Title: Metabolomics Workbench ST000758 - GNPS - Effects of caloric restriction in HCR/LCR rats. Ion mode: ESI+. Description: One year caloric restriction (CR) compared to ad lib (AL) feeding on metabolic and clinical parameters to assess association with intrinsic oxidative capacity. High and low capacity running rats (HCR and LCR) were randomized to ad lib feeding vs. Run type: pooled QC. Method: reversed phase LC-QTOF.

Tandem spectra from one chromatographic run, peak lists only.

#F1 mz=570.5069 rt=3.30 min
# Trace, <10%
371.2117, 363.3701, 406.2514, 345.2806, 553.3198, 553.4515, 419.3716, 403.3613, 177.1126, 535.4076, 97.1013, 363.3878, 159.1190, 553.4258, 287.1966
# Minor, 10-30%
371.2319, 570.5035, 428.9739, 481.4578, 481.4297, 119.0886, 466.2505, 535.5089
# Major, 30-70%
489.4619, 499.4556
# Dominant, >70%
535.4681, 517.4570, 553.4808

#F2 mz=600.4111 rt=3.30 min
# Trace, <10%
583.3929, 565.5258, 547.4881, 482.2122, 481.2231, 583.5206, 529.5121, 499.2220, 264.2258, 228.1539, 415.2443
# Minor, 10-30%
583.3729, 547.5109, 529.4960, 565.5055, 222.1853
# Major, 30-70%
221.1801, 219.1736
# Dominant, >70%
600.4041, 220.1777

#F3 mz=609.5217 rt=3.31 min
# Trace, <10%
447.2412, 279.2304, 279.2469, 149.0166, 338.2710, 280.2301, 125.1315
# Minor, 10-30%
59.0621, 574.5081, 337.2133, 591.4921, 574.4626, 517.2371, 505.2322, 481.2147, 592.4587, 549.2958, 489.2622, 489.3269, 296.2371, 295.2226, 592.4295
# Major, 30-70%
574.4832, 556.4741
# Dominant, >70%
609.5196, 592.5095

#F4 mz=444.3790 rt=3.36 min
# Trace, <10%
409.3660, 342.2477, 341.2435, 323.2220, 342.2310, 427.3156, 381.3559, 257.9615, 59.0866, 402.2498, 149.0219, 384.2595
# Minor, 10-30%
310.2212, 324.2337
# Major, 30-70%
59.0624
# Dominant, >70%
444.3794

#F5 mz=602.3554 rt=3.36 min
# Trace, <10%
384.1951, 322.2790, 542.3473, 499.2279, 195.1224, 600.5962, 437.9511, 500.2249, 482.3134, 89.0692
# Minor, 10-30%
482.2257
# Dominant, >70%
602.3512

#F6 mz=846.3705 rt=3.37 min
# Trace, <10%
279.1231, 695.2706
# Minor, 10-30%
551.2267
# Major, 30-70%
846.3740
# Dominant, >70%
829.3435

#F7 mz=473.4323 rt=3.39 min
# Trace, <10%
413.1233, 371.2467, 414.2647, 455.3569, 438.3910, 399.1765, 149.0245, 326.9626, 309.0098, 88.0754, 259.0620, 455.2989, 353.0699, 455.2372, 301.1314
# Minor, 10-30%
353.2380, 59.0634, 415.2735, 456.2612
# Dominant, >70%
88.1134, 413.2637, 473.4289

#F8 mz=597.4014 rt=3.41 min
# Trace, <10%
580.3742, 544.4770, 319.2235, 281.2473, 526.4704, 203.1436, 317.2684, 537.2817, 579.4975, 299.2575, 555.2920, 561.4812
# Minor, 10-30%
580.4980
# Major, 30-70%
597.4018, 562.4904
# Dominant, >70%
219.1737

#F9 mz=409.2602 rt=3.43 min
# Trace, <10%
391.2796, 168.0403, 261.1507, 71.0885, 113.1325, 262.1539, 121.0309
# Minor, 10-30%
167.0348, 409.2576, 280.1652, 349.2396, 367.2463, 279.1636
# Major, 30-70%
150.0272
# Dominant, >70%
149.0236, 392.2872

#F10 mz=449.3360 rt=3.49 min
# Trace, <10%
414.2942, 431.3482, 345.0002, 214.9487, 59.0910
# Dominant, >70%
449.3346, 59.0628

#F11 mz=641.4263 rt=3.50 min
# Trace, <10%
582.4108, 251.1969, 203.1403, 448.3989, 624.3851
# Major, 30-70%
641.4356
# Dominant, >70%
219.1745

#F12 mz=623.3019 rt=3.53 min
# Trace, <10%
59.0616, 588.4928, 588.4654, 588.5373, 59.0698, 518.9449, 413.2639
# Minor, 10-30%
340.3167
# Dominant, >70%
623.3027

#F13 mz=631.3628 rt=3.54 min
# Trace, <10%
571.2498, 413.2642, 357.0657, 589.2549, 398.2043, 532.2876, 532.2692, 446.1124, 203.1462, 300.0976, 281.0476, 629.3393, 614.1821, 231.1451, 378.9864
# Minor, 10-30%
571.4038, 358.0695, 372.1028, 599.4620, 356.0708, 571.2656, 351.3102
# Dominant, >70%
631.3667, 219.1731

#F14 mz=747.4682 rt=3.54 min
# Trace, <10%
730.4531, 177.0904, 382.1393, 600.3001, 488.1778, 414.2647, 729.5289, 456.2014, 413.2647, 178.0913, 400.1526, 219.1723, 294.1051, 184.0735, 548.3078, 163.1144
# Minor, 10-30%
276.0962, 438.2055, 730.4276
# Major, 30-70%
674.3804, 562.2552, 747.4653, 506.1900
# Dominant, >70%
618.3159

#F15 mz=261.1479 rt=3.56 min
# Trace, <10%
159.0308, 141.0423, 112.9218
# Minor, 10-30%
160.0441, 159.0527, 226.1660, 116.9854, 201.0584
# Major, 30-70%
99.9799, 159.9976, 140.0015, 158.9957
# Dominant, >70%
98.9758

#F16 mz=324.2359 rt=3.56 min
# Trace, <10%
123.1181, 69.0713, 307.2582, 95.0844, 186.0911, 279.0873, 109.0998, 237.0808, 98.9745, 222.0176, 81.0735, 179.1784, 93.0717
# Minor, 10-30%
112.0765, 146.0624
# Dominant, >70%
324.2361

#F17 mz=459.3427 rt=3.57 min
# Trace, <10%
399.3036, 371.1772
# Dominant, >70%
459.3456

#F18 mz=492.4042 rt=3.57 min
# Trace, <10%
251.0460, 372.2466, 369.0214, 326.9575, 325.2255, 60.0836, 100.1121
# Minor, 10-30%
492.4016, 475.2935, 419.2329, 307.1098
# Major, 30-70%
363.1678
# Dominant, >70%
102.1277

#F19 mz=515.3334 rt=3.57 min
# Trace, <10%
498.3248, 453.3219
# Minor, 10-30%
471.3373, 455.3036, 471.3546
# Major, 30-70%
453.3447
# Dominant, >70%
515.3326

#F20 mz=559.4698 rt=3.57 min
# Trace, <10%
523.4625, 515.3135, 462.5054, 290.9159, 495.4210, 541.4460, 203.1783, 541.4651, 81.0685
# Dominant, >70%
559.4703

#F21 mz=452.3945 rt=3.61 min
# Trace, <10%
435.3908, 221.1374, 337.2743, 417.3707, 133.0849, 177.1167, 57.0726, 107.0879, 95.0855, 59.0638, 191.1787, 163.1499
# Minor, 10-30%
434.3357, 149.0230
# Major, 30-70%
239.1512, 435.3634
# Dominant, >70%
452.3999

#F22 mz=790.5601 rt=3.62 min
# Trace, <10%
754.5480, 690.4657
# Minor, 10-30%
772.5449, 184.0723
# Dominant, >70%
790.5531

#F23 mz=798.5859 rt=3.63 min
# Trace, <10%
279.1588, 167.0344, 261.1483, 184.0715, 408.3101, 113.1330
# Minor, 10-30%
780.5508, 149.0232, 798.5807
# Dominant, >70%
391.2834

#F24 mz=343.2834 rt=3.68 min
# Trace, <10%
71.0859, 180.9685
# Minor, 10-30%
283.0359, 105.0364
# Major, 30-70%
298.3118, 163.0738, 231.1583, 57.0728, 240.2437, 119.0353
# Dominant, >70%
240.2305, 101.0248

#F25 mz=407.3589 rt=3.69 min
# Trace, <10%
133.1191, 263.2519, 365.3206, 319.2872
# Minor, 10-30%
390.1151, 151.1275, 277.0769, 298.0767, 282.0573
# Major, 30-70%
389.3361
# Dominant, >70%
366.3307, 389.3653

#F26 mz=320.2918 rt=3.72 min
# Trace, <10%
285.1232, 285.2257, 81.0727
# Minor, 10-30%
98.9767, 200.0202, 303.2322, 158.9960, 259.9590
# Dominant, >70%
320.2926

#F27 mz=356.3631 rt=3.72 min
# Trace, <10%
71.0887, 321.2787, 161.0968, 135.1212
# Minor, 10-30%
88.1119, 177.0856, 339.3256, 253.1434
# Major, 30-70%
249.1826, 356.3603, 339.3403
# Dominant, >70%
59.0638, 298.3088

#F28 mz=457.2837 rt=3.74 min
# Trace, <10%
173.0442, 155.0282, 359.2491, 256.9729, 397.2538, 289.1062, 323.2537
# Minor, 10-30%
285.1674, 415.3004, 401.2181, 337.2465, 355.2562, 345.1599, 401.2368
# Major, 30-70%
341.2377
# Dominant, >70%
457.2804, 397.2936, 323.2257

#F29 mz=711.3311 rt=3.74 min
# Trace, <10%
59.0625, 414.2718
# Minor, 10-30%
413.2643
# Dominant, >70%
711.3325

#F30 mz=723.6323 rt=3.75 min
# Trace, <10%
619.4333, 364.3152, 88.1128, 663.4979, 621.3914
# Major, 30-70%
723.6356
# Dominant, >70%
365.3230

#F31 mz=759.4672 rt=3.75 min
# Trace, <10%
686.3858, 217.1593, 742.4270, 260.1620, 401.1981, 742.4789, 564.3426, 401.1829, 220.0934, 163.1128, 306.1116, 504.0977, 346.1714, 637.2137, 595.2057, 185.0751, 266.9771, 630.2870, 429.3047, 504.1192, 468.2295, 341.0135
# Minor, 10-30%
184.0731, 468.2108, 630.3293
# Major, 30-70%
219.1746, 524.2759
# Dominant, >70%
759.4718

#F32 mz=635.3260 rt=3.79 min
# Trace, <10%
579.2802, 361.1042, 163.1127, 219.1734, 467.1400, 594.1419, 391.2894, 411.0862, 279.1060, 228.1998
# Minor, 10-30%
579.2557, 523.2006
# Dominant, >70%
635.3217

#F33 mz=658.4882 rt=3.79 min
# Trace, <10%
617.1887, 317.1822, 598.4210, 598.4574, 423.3190, 598.4320, 598.4028, 133.0596
# Minor, 10-30%
459.2641
# Major, 30-70%
177.0908
# Dominant, >70%
658.4874

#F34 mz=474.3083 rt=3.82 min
# Trace, <10%
377.3205, 289.1057, 289.0920, 439.3723, 415.2643, 411.4250, 362.1884, 313.2741, 139.0518, 439.3442, 342.0348, 327.9597, 59.0626
# Minor, 10-30%
345.1625, 414.2667, 474.3130
# Dominant, >70%
457.2843, 401.2230

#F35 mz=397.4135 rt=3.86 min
# Trace, <10%
216.9493, 101.0598, 262.1543, 191.0511, 274.9794, 256.9666, 310.3188, 380.3725, 379.2118, 337.3024, 299.2706, 183.1174, 95.0854, 380.2556, 379.3066, 337.0782
# Minor, 10-30%
150.0285, 303.1741, 337.3263, 256.9580, 249.0734
# Major, 30-70%
397.4120, 155.0322, 149.0238, 380.2097
# Dominant, >70%
173.0421, 285.1664, 88.1127

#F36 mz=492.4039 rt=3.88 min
# Trace, <10%
434.2800
# Minor, 10-30%
363.1701, 419.2349, 251.0448, 307.1089
# Major, 30-70%
492.4025, 475.2953
# Dominant, >70%
102.1286

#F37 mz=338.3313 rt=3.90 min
# Trace, <10%
321.3295, 171.1311, 83.0892, 238.2216, 228.2234, 321.1961, 111.1168, 70.0779, 321.1549, 69.0732, 119.0871, 57.0763, 149.0253, 100.1145, 84.0925, 303.2994, 56.0626, 209.1393, 191.0326, 126.1013
# Minor, 10-30%
321.3037
# Dominant, >70%
338.3330

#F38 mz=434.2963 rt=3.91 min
# Trace, <10%
417.1740, 399.3137, 177.1254
# Minor, 10-30%
392.2793, 417.1555, 374.2932
# Major, 30-70%
374.2723
# Dominant, >70%
434.2952

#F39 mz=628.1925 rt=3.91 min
# Trace, <10%
593.1528, 297.0835, 611.1639, 285.0110, 299.0578, 389.1112, 241.0711, 207.0324, 359.0267, 73.0488, 225.0437
# Minor, 10-30%
445.1179, 223.0637, 341.0183, 281.0506, 429.0937, 266.9993
# Major, 30-70%
628.1946
# Dominant, >70%
371.1000, 355.0695

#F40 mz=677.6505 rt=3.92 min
# Trace, <10%
558.1684, 619.4352, 618.1818, 617.4714, 337.2067
# Minor, 10-30%
617.4270, 617.4543, 617.3644, 617.3907
# Major, 30-70%
342.3341
# Dominant, >70%
617.1782

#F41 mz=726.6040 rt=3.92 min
# Trace, <10%
336.3177, 261.1449, 397.2899, 336.2717, 413.2671, 113.1333
# Minor, 10-30%
398.2895, 279.1590, 167.0336, 336.2291
# Major, 30-70%
149.0226
# Dominant, >70%
391.2814

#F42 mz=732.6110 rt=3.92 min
# Trace, <10%
173.0350, 396.0250, 415.2958, 155.0278
# Minor, 10-30%
415.3062, 285.1636
# Major, 30-70%
732.6062
# Dominant, >70%
397.2925

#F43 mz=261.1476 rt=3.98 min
# Trace, <10%
116.9856, 178.0132, 159.0389, 158.0146, 56.9678, 201.0598, 117.9885, 177.0126, 148.1085, 226.1834, 200.0594, 218.9437, 200.9637, 99.9733, 82.9986
# Minor, 10-30%
140.0025, 159.9964, 159.0301, 158.9962, 141.0059, 160.0363, 99.9817, 141.0389, 159.0555, 201.0307
# Dominant, >70%
98.9755

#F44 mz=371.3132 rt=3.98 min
# Trace, <10%
109.0998, 266.9929, 73.0483, 157.0961, 336.3314, 147.0634, 71.0888, 268.2503, 83.0610, 353.3197, 335.2077, 268.9792
# Minor, 10-30%
259.1904, 355.0702, 111.0440, 312.3271, 268.2617, 337.3246, 101.0594, 281.0486, 267.0072, 270.9677
# Major, 30-70%
354.3466, 129.0563, 59.0625
# Dominant, >70%
371.3181

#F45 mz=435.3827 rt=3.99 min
# Trace, <10%
393.2845, 88.1123, 389.3367, 305.2863, 123.1135, 312.2988, 229.0014, 229.0142, 314.9970
# Minor, 10-30%
362.0967, 418.1838, 375.2813, 256.9720, 165.0287, 418.3614, 183.0392, 270.9770, 165.0411
# Major, 30-70%
418.1526
# Dominant, >70%
435.3773, 417.3756

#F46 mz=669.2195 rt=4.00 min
# Trace, <10%
548.8704, 564.9554, 279.1035
# Minor, 10-30%
219.1722, 59.0628
# Dominant, >70%
669.2171

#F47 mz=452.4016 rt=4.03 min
# Trace, <10%
417.3465, 434.3826, 399.3554, 89.0606, 155.0074, 59.0654, 435.3576, 107.0878, 417.3368, 165.1570, 133.0863, 88.1153, 293.2458, 149.0193
# Minor, 10-30%
337.2765, 399.3202
# Major, 30-70%
239.1514
# Dominant, >70%
417.3711, 435.3791

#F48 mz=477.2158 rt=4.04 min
# Trace, <10%
165.0328, 363.3078, 356.9095, 224.0568, 147.0144, 190.9445, 372.9539, 149.0217, 59.0643
# Minor, 10-30%
183.0357, 336.9821, 379.0970
# Major, 30-70%
229.0060, 417.1564
# Dominant, >70%
435.1664, 477.2115

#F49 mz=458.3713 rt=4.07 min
# Trace, <10%
397.2921, 155.0303, 441.3674, 423.3448, 174.0457, 363.3145, 397.2823, 285.1650, 303.1711, 88.1145, 135.1154, 440.3551, 423.3187, 415.2874, 352.3261, 156.0326, 85.1004
# Minor, 10-30%
173.0414, 286.1697, 335.3207, 441.3316, 458.3767, 353.3347
# Major, 30-70%
416.3061
# Dominant, >70%
398.2960

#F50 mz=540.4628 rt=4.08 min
# Minor, 10-30%
209.0196, 133.0856, 331.0623
# Major, 30-70%
283.0543, 327.1978, 225.0562, 299.0799, 327.2138
# Dominant, >70%
102.1305

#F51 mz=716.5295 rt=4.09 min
# Trace, <10%
279.1607, 699.3880, 699.3593, 167.0351, 113.1314, 503.2956, 177.1129, 326.3619, 133.0617, 133.0865, 612.0114, 221.1048, 71.0864, 326.2762, 325.2064
# Minor, 10-30%
149.0241, 177.0910
# Major, 30-70%
391.2841, 326.3402
# Dominant, >70%
716.5287
